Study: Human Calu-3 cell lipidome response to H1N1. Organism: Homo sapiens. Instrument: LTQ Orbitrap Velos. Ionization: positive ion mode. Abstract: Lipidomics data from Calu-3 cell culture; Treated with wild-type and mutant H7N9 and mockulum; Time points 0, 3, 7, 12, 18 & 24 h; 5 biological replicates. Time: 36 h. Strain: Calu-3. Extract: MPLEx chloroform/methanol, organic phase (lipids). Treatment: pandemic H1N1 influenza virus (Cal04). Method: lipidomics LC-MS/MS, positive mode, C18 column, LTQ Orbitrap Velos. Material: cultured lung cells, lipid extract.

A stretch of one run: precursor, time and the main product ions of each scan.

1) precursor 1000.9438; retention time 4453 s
184.0707:999 388.0273:436 389.0284:322 390.0273:213 915.6227:204 740.2797:201 439.4577:195 182.1826:191 511.2477:187 506.7894:181 197.0234:181 670.8615:181 139.9393:173 612.7495:170 226.9222:169 976.7149:160 396.8189:160 584.8810:160

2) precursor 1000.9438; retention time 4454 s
983.9871:999 701.7461:366 983.0575:319 715.7229:157 651.6935:109 617.5219:100 650.7571:97 673.8630:90 982.4128:75 727.7567:74 645.6174:70 744.0601:64 633.5732:61 591.5007:58 425.9378:56 589.4414:56 959.2705:52 614.6406:52

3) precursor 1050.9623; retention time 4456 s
1033.1034:999 1034.3259:563 1021.4464:455 990.9580:354 571.1956:313 979.9829:312 318.9650:311 390.1304:236 465.3727:235 1022.3430:235 582.5878:228 882.2266:189 920.5547:181 588.5575:171 703.7874:170 1009.6123:159 844.5409:148 994.7019:148

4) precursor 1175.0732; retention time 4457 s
1157.7684:999 1132.3489:373 1158.4221:362 864.7729:312 780.5286:302 879.9890:301 852.5955:299 1146.9987:275 1140.2994:242 757.1655:229 1038.7993:206 825.0042:204 1116.4703:203 390.0850:183 1133.2640:179 810.2915:173 1134.7108:153 921.6899:146

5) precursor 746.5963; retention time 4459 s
184.1076:999 727.9363:195 728.8843:142 722.8389:123 729.6300:105 509.3278:72 592.0284:66 506.6728:66 482.3350:55 508.4343:50 684.9264:44 591.1286:41

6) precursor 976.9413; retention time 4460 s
960.0013:999 703.7850:530 959.2976:368 702.6847:348 649.7512:310 677.7557:224 564.5460:224 676.6948:197 565.7316:168 648.7477:160 689.7716:117 958.2911:117 593.6366:116 647.6300:115 620.6278:110 705.7855:98 701.8911:91 577.4674:90

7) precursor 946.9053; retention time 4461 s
929.3624:999 886.3265:878 928.4294:743 455.4241:495 890.9225:460 852.9722:452 903.8314:445 619.6942:437 330.1877:429 925.7031:417 374.3467:365 892.2223:347 908.9729:339 615.5963:325 375.8588:323 689.5289:319 866.6287:305 906.0741:254

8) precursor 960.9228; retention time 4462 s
661.7086:999 942.5562:936 943.7423:764 704.7114:762 703.7617:639 677.6683:574 687.7223:573 565.6975:483 577.6387:438 659.7572:339 649.8799:328 650.8706:326 575.6423:308 925.8357:306 621.8045:285 944.4282:283 564.6562:251 675.8861:248

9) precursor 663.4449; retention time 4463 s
607.4479:999 551.4035:130

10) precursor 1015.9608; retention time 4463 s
999.1187:999 715.8329:793 716.8059:761 604.7227:520 816.5660:477 696.7558:431 389.8275:430 965.8479:382 985.4937:375 956.4681:365 786.1985:352 687.3878:313 727.5011:307 997.1793:283 685.8564:279 666.9943:265 987.9717:254 714.7045:246

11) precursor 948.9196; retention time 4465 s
693.6821:999 931.3475:938 932.1689:722 906.8032:560 696.0409:542 818.7169:492 641.7977:434 221.1734:375 299.2353:372 903.0176:334 801.0178:324 525.5632:309 341.1597:286 672.7549:265 880.0453:263 665.7113:256 677.9254:246 914.3418:240

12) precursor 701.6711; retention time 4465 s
97.0999:999 111.1153:536 95.0843:274 109.0997:221 125.1307:128 123.1151:124 701.6677:108 121.0994:90 135.1148:74 149.1302:47 137.1308:45 107.0841:40
